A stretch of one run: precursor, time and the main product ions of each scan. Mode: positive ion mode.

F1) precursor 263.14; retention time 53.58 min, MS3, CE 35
217.054 100
166.012 71
115.862 13
245.142 11
212.877 4
201.072 3

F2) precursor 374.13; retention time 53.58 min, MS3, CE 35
357.288 100
346.191 72
356.409 24
215.134 17
214.159 14
345.398 10
160.143 7
243.177 5
261.029 4
329.804 4

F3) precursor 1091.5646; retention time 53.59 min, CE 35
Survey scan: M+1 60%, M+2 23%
1066.423 100
1074.416 59
888.379 38
1075.281 34
849.330 34
970.376 27
1008.505 25
946.999 23
960.269 22
782.460 22
919.409 21
702.458 20
901.049 17
705.096 16
1075.980 15
927.188 15
779.690 15
1018.564 14

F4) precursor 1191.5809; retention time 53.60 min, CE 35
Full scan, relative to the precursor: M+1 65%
850.727 100
895.596 73
996.164 71
524.144 68
678.529 56
681.325 54
1129.684 53
1105.894 49
739.373 43
617.333 35
1060.603 32
946.273 21
814.440 16
743.636 14

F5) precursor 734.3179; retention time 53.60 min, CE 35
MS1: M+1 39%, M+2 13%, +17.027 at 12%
603.318 100
602.536 43
490.269 36
489.251 26
604.333 21
716.396 19
575.351 16
589.210 13
491.305 7
717.390 6
588.503 6
462.353 5
391.242 5
574.163 4
389.962 4
646.248 4
458.419 3

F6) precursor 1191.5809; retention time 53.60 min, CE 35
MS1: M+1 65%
1010.730 100
615.581 75
934.887 59
1173.867 58
1070.518 57
780.365 52
1174.644 42
932.299 40
1095.447 39
1060.598 35
1156.292 35
1061.765 34
784.495 34
1109.302 34
818.570 33
911.519 30
1026.422 30
991.586 29

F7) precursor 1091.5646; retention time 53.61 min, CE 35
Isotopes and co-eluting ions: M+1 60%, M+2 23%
1036.394 100
1075.921 63
1074.778 51
1079.862 41
980.954 40
943.185 33
947.109 28
962.847 26
786.436 22
1031.328 21
1015.173 21
927.385 18
857.750 18
732.395 17
712.534 17
987.177 17
528.304 16
469.009 15

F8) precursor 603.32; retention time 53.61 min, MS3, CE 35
490.360 100
489.407 48
575.234 41
574.365 19
558.263 16
585.337 14
504.320 13
503.179 8
462.427 8
461.227 8
439.014 7
377.447 6
557.399 4

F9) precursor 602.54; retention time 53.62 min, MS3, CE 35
503.416 100
517.224 46
574.457 34
489.301 32
390.321 13
459.349 11
557.311 10

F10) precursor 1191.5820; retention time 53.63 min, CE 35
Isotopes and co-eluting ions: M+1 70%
1173.573 100
1073.802 88
639.248 81
703.266 72
780.667 65
1103.786 64
911.569 60
1101.617 56
1025.692 50
715.435 41
1172.583 40
936.035 39
352.298 24
944.595 23
795.461 23
987.685 19
1129.661 16
1075.633 16

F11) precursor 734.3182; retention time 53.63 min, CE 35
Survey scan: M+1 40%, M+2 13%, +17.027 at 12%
603.335 100
490.132 28
602.305 25
604.379 25
716.394 20
489.173 18
717.427 14
575.501 10
491.288 7
617.725 6
462.247 6
391.257 5
461.271 5
574.701 4
558.568 4
589.124 4
504.124 4
676.560 3

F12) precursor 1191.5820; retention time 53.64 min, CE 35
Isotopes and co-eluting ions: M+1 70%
1058.113 100
1143.401 80
831.607 66
1175.268 65
878.684 56
974.959 52
439.424 49
1029.608 43
1070.715 43
628.671 42
634.880 40
1065.144 34
765.536 33
946.491 33
1026.478 33
760.514 32
693.372 30
1046.756 29

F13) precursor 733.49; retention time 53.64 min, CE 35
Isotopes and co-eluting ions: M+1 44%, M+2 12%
602.435 100
489.203 50
715.414 18
574.434 14
601.818 14
461.257 9
390.174 9
503.200 4
557.375 3
277.101 3

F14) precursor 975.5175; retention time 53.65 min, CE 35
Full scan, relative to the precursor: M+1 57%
950.939 100
810.769 100
945.171 97
843.562 83
957.478 81
633.435 78
870.538 70
531.441 65
715.721 64
771.445 62
900.624 62
739.315 62
844.531 58
786.356 55
921.068 55
960.609 52
724.137 51
736.620 39

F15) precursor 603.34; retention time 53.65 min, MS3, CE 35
490.300 100
575.437 58
489.234 40
558.345 24
504.232 18
585.385 14
462.030 14
574.627 12
503.098 10
530.276 10
391.410 6
440.364 6
390.142 5
459.187 4

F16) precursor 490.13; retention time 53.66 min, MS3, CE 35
391.182 100
462.360 97
377.282 36
376.338 35
461.378 34
345.552 16
471.293 14
327.109 13
373.023 11
226.902 8
390.132 7

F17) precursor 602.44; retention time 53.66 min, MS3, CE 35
489.269 100
574.356 52
503.301 22
557.385 19
461.297 7
439.335 7
584.339 5
390.315 4
444.222 4
517.313 4
326.054 4
475.379 3

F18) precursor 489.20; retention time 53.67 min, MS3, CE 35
461.288 100
376.178 46
390.211 45
444.350 6
326.196 4
277.122 3

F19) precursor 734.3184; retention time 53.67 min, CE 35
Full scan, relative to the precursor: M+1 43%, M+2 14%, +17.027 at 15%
603.434 100
490.302 34
589.173 27
604.494 22
575.405 17
602.325 15
717.506 12
462.162 11
716.457 10
588.505 10
617.426 6
646.250 6
562.367 5
576.310 5
491.392 4
390.958 4
654.194 4
439.280 4

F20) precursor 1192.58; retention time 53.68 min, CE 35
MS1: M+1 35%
1173.938 100
1133.689 74
1053.312 56
1061.314 52
951.028 47
693.482 43
1073.449 41
1128.162 28
1094.059 28
849.449 27
963.566 26
957.359 25
1084.287 24
881.230 23
982.806 23
831.653 22
1125.594 21
1155.721 21

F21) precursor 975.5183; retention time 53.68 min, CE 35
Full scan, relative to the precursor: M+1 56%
843.559 100
957.398 68
909.293 59
739.370 43
785.446 41
592.212 34
661.154 34
514.203 33
959.998 33
826.009 30
934.087 30
860.053 29
810.506 25
721.406 25
566.233 25
861.613 23
771.152 23
567.368 23

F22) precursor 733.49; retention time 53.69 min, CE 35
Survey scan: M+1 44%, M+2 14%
602.326 100
489.193 47
715.392 18
574.276 16
461.151 8
503.239 7
390.238 5
277.241 4
376.157 3

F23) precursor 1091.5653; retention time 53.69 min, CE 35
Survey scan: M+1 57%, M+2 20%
1036.571 100
1062.381 51
1040.676 44
887.837 41
579.833 38
1054.614 37
978.638 34
700.378 32
972.008 29
923.405 29
827.310 28
1001.019 26
869.497 25
930.932 25
804.302 24
1071.024 23
647.503 23
1018.886 23

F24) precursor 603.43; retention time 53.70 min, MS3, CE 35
490.160 100
575.456 45
574.257 24
585.454 21
558.401 15
504.467 13
489.237 10
503.473 8
462.601 6
486.195 3
567.259 3

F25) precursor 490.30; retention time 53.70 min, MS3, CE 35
376.671 100
462.478 91
391.220 76
327.208 32
390.215 24
377.376 18
249.253 15
429.828 10
250.026 6

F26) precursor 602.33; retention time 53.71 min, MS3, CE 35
489.195 100
574.439 49
503.295 26
557.389 16
461.252 7
439.141 6
517.386 6
390.235 6
573.769 5

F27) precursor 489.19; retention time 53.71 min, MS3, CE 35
461.293 100
390.183 54
376.136 47
326.120 10
444.344 9
277.188 5

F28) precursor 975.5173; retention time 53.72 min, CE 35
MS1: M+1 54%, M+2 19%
810.508 100
957.360 86
843.490 81
844.429 77
792.012 70
956.517 69
792.625 66
715.364 59
809.829 56
439.223 53
916.595 50
574.361 48
950.348 47
917.523 38
931.139 38
948.353 38
828.810 37
813.301 36

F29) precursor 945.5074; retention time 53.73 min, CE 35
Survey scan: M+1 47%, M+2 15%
883.678 100
797.012 57
914.727 52
778.703 51
686.244 51
439.207 50
846.698 46
701.221 41
771.706 39
395.422 39
754.365 37
833.889 36
646.248 35
814.533 34
815.642 33
779.682 32
699.592 31
910.727 28

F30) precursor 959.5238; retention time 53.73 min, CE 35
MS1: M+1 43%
739.491 100
941.571 95
683.566 90
857.283 88
819.830 80
741.913 78
528.279 74
514.471 61
634.446 55
693.470 55
795.120 43
627.442 39
908.441 38
923.703 37
944.261 37
913.501 36
456.473 34
916.984 34

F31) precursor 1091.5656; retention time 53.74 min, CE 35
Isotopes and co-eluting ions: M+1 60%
1050.979 100
1075.518 93
952.554 81
979.188 59
1028.086 49
993.934 49
1076.443 47
865.976 46
1031.397 45
881.661 44
975.443 39
649.599 37
962.630 36
1032.039 36
892.406 31
858.145 31
1021.549 31
1063.904 30

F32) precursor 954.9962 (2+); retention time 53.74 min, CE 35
817.695 100
889.590 96
1486.825 84
1286.741 81
823.795 56
1357.820 55
880.631 50
1487.954 41
1287.833 41
1895.172 40
832.309 35
846.170 31
1086.638 29
1199.732 29
1358.945 25
623.390 25
937.594 24
979.721 21

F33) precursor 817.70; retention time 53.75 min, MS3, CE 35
744.091 100
435.158 62
532.458 54
735.458 53
799.433 53
606.294 52
555.199 51
752.084 48
794.936 46
579.319 45
342.312 43
574.372 40
541.642 38
429.431 37
513.427 32
399.356 28
542.954 26
686.466 25

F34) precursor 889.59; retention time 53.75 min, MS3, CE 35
823.982 100
871.466 67
832.501 49
775.895 34
844.806 30
771.283 24
695.000 20
783.757 19
656.344 19
782.857 19
509.411 18
875.799 17
687.037 17
814.812 17
499.212 15
839.948 15
668.663 14
779.219 13

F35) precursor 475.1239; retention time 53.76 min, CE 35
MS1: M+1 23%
271.056 100

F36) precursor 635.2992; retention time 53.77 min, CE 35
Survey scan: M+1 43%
373.107 100
263.101 37
504.318 33
345.170 12
618.318 10
617.299 9
356.258 9
214.180 8
503.676 4
470.284 3

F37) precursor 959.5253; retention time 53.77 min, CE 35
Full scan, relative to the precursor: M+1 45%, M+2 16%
941.288 100
929.409 87
710.394 80
810.395 54
683.582 50
782.348 42
427.290 38
795.810 37
720.425 36
520.282 35
872.607 35
506.143 34
578.556 33
870.804 33
898.058 32
821.290 32
858.667 27
825.025 25

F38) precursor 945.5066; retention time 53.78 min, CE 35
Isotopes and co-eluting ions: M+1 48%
421.400 100
457.240 97
685.495 95
714.664 90
927.403 82
597.525 69
924.228 61
644.584 57
700.588 51
686.357 49
769.045 48
917.407 43
766.753 43
909.972 42
715.313 42
713.544 42
843.594 41
910.651 37

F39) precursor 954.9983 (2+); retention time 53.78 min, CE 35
817.648 100
1286.761 81
1486.857 70
889.403 66
1357.712 46
880.430 41
1287.793 40
890.052 39
1487.870 39
1199.717 37
824.311 34
1829.977 32
937.098 31
623.388 30
845.925 24
1880.022 23
823.401 22
881.041 18

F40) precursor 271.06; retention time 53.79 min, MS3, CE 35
215.086 100
152.978 47
148.999 30
243.192 30
253.078 27
158.920 11
225.113 10
144.997 8
197.017 6
186.974 6
242.557 4
229.128 4

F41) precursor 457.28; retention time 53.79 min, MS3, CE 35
326.179 100
379.228 27
439.432 16
344.500 16
312.396 16
284.239 12
298.481 10
411.470 9
182.029 8
183.028 7
337.087 7
421.587 5

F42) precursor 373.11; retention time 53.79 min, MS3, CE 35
356.130 100
345.258 82
214.161 13
328.227 10
158.884 7
168.927 4

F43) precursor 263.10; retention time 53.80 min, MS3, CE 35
245.046 100
217.068 55

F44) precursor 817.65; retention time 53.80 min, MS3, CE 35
686.388 100
773.956 65
678.471 58
615.289 38
752.494 37
545.168 36
761.736 27
486.388 25
800.280 24
688.747 23
446.310 23
463.107 21
744.657 20
557.049 20
256.252 19
608.516 18
763.761 17
673.920 15

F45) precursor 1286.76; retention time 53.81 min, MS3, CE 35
1258.673 100
1268.737 94
1171.698 65
1256.848 36
1143.808 36
686.466 31
707.706 18
702.323 15
1127.766 14
1181.792 13
1251.532 13
1067.942 13
1141.792 12
1228.754 11
1199.710 11
1139.126 11
737.755 9
1153.975 9

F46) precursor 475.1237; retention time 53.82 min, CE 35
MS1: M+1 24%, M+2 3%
271.089 100

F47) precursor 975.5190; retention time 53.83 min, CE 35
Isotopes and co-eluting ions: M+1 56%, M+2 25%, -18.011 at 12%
958.466 100
615.182 92
844.438 83
957.527 71
931.468 47
632.793 45
813.343 41
811.479 41
944.802 38
439.362 36
825.561 33
874.766 32
845.394 30
597.395 30
420.899 29
882.024 27
867.359 26
603.768 26

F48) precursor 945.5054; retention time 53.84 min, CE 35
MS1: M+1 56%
822.554 100
879.040 96
928.369 52
927.565 48
615.358 38
799.633 37
830.504 36
879.912 36
814.640 35
766.380 35
421.161 34
831.503 32
798.373 31
890.211 30
439.423 26
901.815 25
597.338 25
857.319 24

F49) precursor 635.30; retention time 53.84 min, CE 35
373.204 100
504.175 50
263.086 38
345.266 18
617.295 11
356.211 10
618.366 8
470.164 7
214.087 7
616.679 6
487.245 4
603.339 3
589.500 3
387.138 3

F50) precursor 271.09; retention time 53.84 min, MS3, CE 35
215.088 100
153.015 58
243.109 51
253.057 28
149.005 27
158.985 14
225.009 14
145.023 10
227.140 3
133.039 3
197.048 3

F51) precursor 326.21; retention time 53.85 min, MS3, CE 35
298.361 100
155.029 69
197.089 63
213.200 31
168.808 30

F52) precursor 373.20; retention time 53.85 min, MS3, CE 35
356.245 100
345.263 42
214.098 12
159.129 7
242.256 4
355.619 4
132.063 3

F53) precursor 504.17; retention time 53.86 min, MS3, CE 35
487.218 100
370.432 93
375.380 67
373.346 65
139.537 12

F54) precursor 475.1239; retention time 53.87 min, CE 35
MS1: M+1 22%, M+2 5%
271.091 100

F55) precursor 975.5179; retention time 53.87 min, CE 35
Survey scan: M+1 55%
615.231 100
633.040 98
457.302 92
958.529 70
813.367 68
421.281 52
597.507 50
439.333 48
811.386 31
844.506 31
931.451 28
894.384 25
957.379 23
843.539 21
827.453 21
882.146 21
579.481 19
860.809 19

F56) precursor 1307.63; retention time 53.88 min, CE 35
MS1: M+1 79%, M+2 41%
1087.740 100
1194.397 97
1232.266 85
1175.761 74
1086.679 72
1193.437 70
1214.087 67
1168.899 65
1263.805 64
967.626 59
1160.150 55
1241.375 54
1271.950 54
951.505 54
1279.686 50
1060.582 49
1080.881 49
1055.401 49

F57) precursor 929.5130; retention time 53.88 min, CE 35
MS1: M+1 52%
911.541 100
910.931 82
635.511 82
798.433 56
745.442 54
899.529 49
912.603 45
807.270 37
689.973 37
815.538 33
896.627 32
531.275 30
696.786 30
779.982 29
810.753 29
742.000 28
883.302 27
661.599 27

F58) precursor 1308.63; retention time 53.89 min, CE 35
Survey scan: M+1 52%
1200.057 100
1279.136 67
1170.038 48
978.508 46
1186.062 43
1029.801 40
1079.492 34
1063.757 30
976.499 30
935.668 28
575.223 25
1244.775 25
1080.991 23
1133.367 23
1095.630 22
488.681 20
900.283 18
637.522 16

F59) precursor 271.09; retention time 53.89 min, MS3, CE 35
215.101 100
243.023 56
152.996 54
253.084 35
148.913 26
224.909 10
144.996 9
197.018 8
159.008 5
187.015 5
229.001 3

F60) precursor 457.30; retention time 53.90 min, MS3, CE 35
326.176 100
344.341 28
439.115 25
370.255 21
379.329 19
440.430 17
298.506 14
286.165 13

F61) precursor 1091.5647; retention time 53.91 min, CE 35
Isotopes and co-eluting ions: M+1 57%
1014.853 100
523.259 88
1017.864 72
1061.634 69
1075.981 62
978.853 60
1074.756 57
686.394 48
617.527 46
974.795 42
944.980 41
812.638 40
682.959 39
1073.552 37
918.802 37
703.853 36
910.850 36
954.835 31

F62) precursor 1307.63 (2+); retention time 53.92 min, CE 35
1920.948 100
1956.218 50
1973.951 40
1997.279 35
1967.620 33
1954.363 32
1969.425 30
1979.223 23
1987.646 18
1912.328 9
1980.973 8
1437.618 6
1833.322 6
1964.663 6
1175.526 5
1963.068 4
1199.338 4
1961.865 4

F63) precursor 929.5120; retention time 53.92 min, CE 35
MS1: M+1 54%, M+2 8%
798.310 100
911.945 59
748.133 45
910.784 32
813.951 32
764.587 31
815.617 29
780.338 29
838.004 28
796.916 26
810.506 26
879.240 19
682.193 19
699.500 19
650.750 19
570.528 18
870.408 18
651.534 18

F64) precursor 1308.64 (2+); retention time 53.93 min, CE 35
1990.701 100
1952.903 90
1982.872 69
1999.786 28
1956.105 19
1916.197 15
1966.457 13
1994.638 10
1937.327 9
1917.355 7
1967.650 6
1978.059 5
1957.950 5
1975.751 5
1972.162 4
1993.733 4
1879.555 4
1781.481 3

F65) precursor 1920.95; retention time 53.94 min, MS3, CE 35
1907.747 100
1795.829 42
1798.014 27
1877.412 22
1905.883 15
1908.786 7
1910.432 6
1800.844 5
1865.512 5
1689.523 4
1914.380 4
1708.718 3
1802.475 3

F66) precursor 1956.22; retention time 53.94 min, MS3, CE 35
1943.075 100
1878.424 6
1902.954 6
1921.017 4
1822.952 3

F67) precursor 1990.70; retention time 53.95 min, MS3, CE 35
1980.985 100
1961.714 30
1970.876 27
1966.620 20
1962.772 17
1955.812 12
1941.340 12
1899.050 12
1989.186 11
1975.711 11
1884.629 10
1969.864 10
1862.402 9
1892.504 9
1947.204 8
1925.836 7
1854.830 7
1937.290 7

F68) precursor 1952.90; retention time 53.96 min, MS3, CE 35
1847.852 100
1939.458 42
1944.833 18
1905.059 10
1809.244 9
1896.003 9
1927.534 5
1949.606 5
1898.121 5
1755.274 4
1896.867 3
1136.481 3

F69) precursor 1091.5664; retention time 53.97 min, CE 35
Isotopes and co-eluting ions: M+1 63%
960.688 100
1021.287 91
946.682 88
1013.703 84
702.589 70
1009.649 70
792.685 62
1047.813 61
756.760 57
728.683 51
924.558 46
1016.717 43
821.401 43
1060.065 43
986.295 43
827.706 41
1046.726 39
910.391 37

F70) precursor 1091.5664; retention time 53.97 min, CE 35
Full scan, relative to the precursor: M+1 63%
1078.975 100
1074.940 94
969.328 63
889.345 51
1026.267 51
959.138 47
775.679 46
745.997 46
600.523 42
995.607 42
807.275 37
1029.574 34
580.585 32
991.719 29
660.090 28
1030.744 25
400.122 24
508.085 23

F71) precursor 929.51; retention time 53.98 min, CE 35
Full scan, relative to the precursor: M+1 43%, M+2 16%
814.417 100
798.339 60
911.691 60
815.751 53
863.746 42
764.366 40
747.339 33
908.973 27
797.547 25
685.455 24
810.525 24
701.597 23
748.550 21
752.256 21
780.403 19
910.895 19
812.139 18
572.405 17

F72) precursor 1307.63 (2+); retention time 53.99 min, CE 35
1996.641 100
1927.152 94
1960.995 29
1871.878 23
1923.919 20
1988.244 18
1925.455 17
1950.213 12
1946.971 12
1899.788 9
1968.103 9
1992.785 8
1853.485 7
1972.956 7
1893.224 7
1990.828 7
1994.448 7
1288.772 7

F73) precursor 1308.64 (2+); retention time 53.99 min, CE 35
1885.507 100
1970.038 53
1961.182 25
1992.533 23
1973.519 20
1916.834 17
1985.471 14
1898.278 13
1950.581 12
1958.290 11
1986.276 9
1990.589 8
1290.620 7
1430.116 6
1997.302 5
1999.273 5
1960.432 4
1978.131 4

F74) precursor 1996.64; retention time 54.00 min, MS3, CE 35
1984.725 100
1888.893 21
1985.500 18
1988.606 17
1982.122 15
1907.664 11
1932.980 10
1980.534 10
1954.232 10
1967.390 7
1962.736 6
1978.876 5
1965.054 4
1939.913 4
1960.568 4
1880.411 4

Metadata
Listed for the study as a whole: food metagenome, blank sample
Acquired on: LTQ-FT (Thermo Fisher Scientific)
Sample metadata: organism: food metagenome; food: Natto
Study: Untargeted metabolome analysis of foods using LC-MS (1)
